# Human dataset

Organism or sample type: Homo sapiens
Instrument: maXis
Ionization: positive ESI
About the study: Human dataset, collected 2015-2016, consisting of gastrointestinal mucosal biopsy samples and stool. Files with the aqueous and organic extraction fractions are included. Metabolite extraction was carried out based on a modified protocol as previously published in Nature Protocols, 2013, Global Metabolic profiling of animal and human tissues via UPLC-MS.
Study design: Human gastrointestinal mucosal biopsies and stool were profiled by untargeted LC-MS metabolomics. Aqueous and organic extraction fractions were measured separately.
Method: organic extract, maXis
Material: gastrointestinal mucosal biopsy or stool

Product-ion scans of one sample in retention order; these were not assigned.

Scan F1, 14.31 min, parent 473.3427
- 109.068 <13>
- 132.988 <7>
- 137.032 <13>
- 162.909 <8>
- 166.976 <12>
- 196.053 <12>
- 221.123 <10>
- 248.886 <7>
- 269.001 <10>
- 343.204 <7>
- 366.977 <11>
- 415.187 <9>
- 417.160 <7>
- 450.388 <7>
- 470.402 <8>
- 471.179 <7>
- 471.361 <47>
- 473.342 <100>

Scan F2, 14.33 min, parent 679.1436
- 103.069 <52>
- 147.103 <40>
- 197.113 <50>
- 206.140 <68>
- 215.176 <40>
- 332.225 <47>
- 372.234 <44>
- 376.223 <40>
- 391.940 <53>
- 396.251 <43>
- 429.273 <55>
- 514.181 <44>
- 545.364 <48>
- 565.380 <41>
- 603.410 <55>
- 663.457 <47>
- 675.274 <49>
- 677.469 <100>

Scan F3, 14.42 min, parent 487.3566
- 115.967 <8>
- 132.969 <8>
- 147.997 <10>
- 148.987 <8>
- 158.960 <7>
- 164.100 <8>
- 185.116 <7>
- 216.922 <8>
- 242.931 <8>
- 243.953 <12>
- 252.115 <9>
- 258.996 <11>
- 361.238 <11>
- 386.376 <10>
- 456.286 <9>
- 485.379 <14>
- 485.432 <10>
- 487.354 <100>

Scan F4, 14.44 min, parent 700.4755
- 157.124 <14>
- 158.964 <16>
- 158.990 <9>
- 161.017 <12>
- 212.043 <10>
- 226.948 <20>
- 264.181 <11>
- 276.914 <10>
- 285.007 <9>
- 429.274 <9>
- 497.033 <12>
- 515.824 <9>
- 545.363 <10>
- 585.410 <8>
- 686.474 <12>
- 697.463 <13>
- 698.473 <11>
- 700.473 <100>

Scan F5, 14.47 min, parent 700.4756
- 157.121 <21>
- 226.951 <18>
- 227.951 <11>
- 235.156 <12>
- 282.055 <10>
- 313.216 <11>
- 371.226 <12>
- 374.903 <10>
- 391.049 <9>
- 487.321 <10>
- 536.876 <14>
- 603.401 <14>
- 652.937 <11>
- 671.471 <20>
- 680.448 <10>
- 681.482 <11>
- 698.417 <12>
- 700.472 <100>

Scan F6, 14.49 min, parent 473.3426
- 149.076 <14>
- 170.026 <10>
- 176.068 <8>
- 184.886 <11>
- 237.999 <11>
- 252.019 <16>
- 254.055 <12>
- 335.187 <7>
- 345.235 <7>
- 357.096 <8>
- 405.337 <9>
- 417.223 <10>
- 427.304 <6>
- 438.280 <7>
- 469.968 <7>
- 471.328 <28>
- 471.363 <24>
- 473.340 <100>

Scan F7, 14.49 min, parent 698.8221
- 157.117 <97>
- 206.134 <55>
- 224.944 <60>
- 226.952 <100>
- 253.193 <57>
- 264.191 <56>
- 361.007 <57>
- 379.269 <81>
- 399.254 <53>
- 400.257 <81>
- 435.277 <57>
- 447.254 <55>
- 469.317 <62>
- 574.358 <56>
- 577.386 <55>
- 615.116 <53>
- 679.454 <65>
- 682.043 <55>

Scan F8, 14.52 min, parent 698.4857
- 157.120 <52>
- 158.963 <73>
- 170.036 <52>
- 175.137 <63>
- 177.114 <53>
- 200.979 <68>
- 206.143 <52>
- 215.094 <51>
- 226.948 <100>
- 327.064 <63>
- 563.388 <48>
- 584.903 <50>
- 604.393 <52>
- 609.404 <55>
- 647.557 <82>
- 661.861 <66>
- 677.533 <59>
- 698.491 <54>

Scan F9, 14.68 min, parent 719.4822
- 177.120 <15>
- 218.072 <18>
- 227.950 <14>
- 228.143 <21>
- 286.281 <15>
- 400.928 <15>
- 408.773 <16>
- 516.830 <15>
- 545.369 <15>
- 551.181 <15>
- 554.395 <18>
- 654.558 <17>
- 667.956 <17>
- 700.492 <20>
- 714.124 <17>
- 714.901 <20>
- 717.127 <17>
- 719.484 <100>

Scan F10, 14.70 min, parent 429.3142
- 110.092 <8>
- 131.073 <8>
- 158.962 <17>
- 176.120 <7>
- 176.974 <7>
- 226.948 <8>
- 259.081 <8>
- 311.288 <8>
- 312.296 <11>
- 315.141 <10>
- 322.990 <18>
- 345.232 <8>
- 368.218 <8>
- 411.287 <11>
- 424.792 <8>
- 427.238 <9>
- 427.332 <31>
- 429.314 <100>

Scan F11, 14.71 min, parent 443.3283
- 107.966 <8>
- 156.986 <8>
- 158.966 <12>
- 170.962 <7>
- 174.008 <6>
- 187.810 <6>
- 188.097 <7>
- 213.133 <7>
- 224.985 <6>
- 258.991 <7>
- 279.030 <6>
- 307.036 <7>
- 335.196 <10>
- 397.128 <7>
- 408.301 <6>
- 441.128 <7>
- 441.309 <6>
- 443.328 <100>

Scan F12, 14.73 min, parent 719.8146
- 117.092 <16>
- 157.122 <14>
- 158.968 <16>
- 199.969 <15>
- 226.952 <20>
- 233.126 <15>
- 353.224 <19>
- 395.487 <18>
- 420.280 <15>
- 434.461 <18>
- 582.383 <16>
- 596.743 <19>
- 639.733 <16>
- 660.927 <14>
- 675.527 <21>
- 700.131 <14>
- 705.375 <13>
- 719.814 <100>
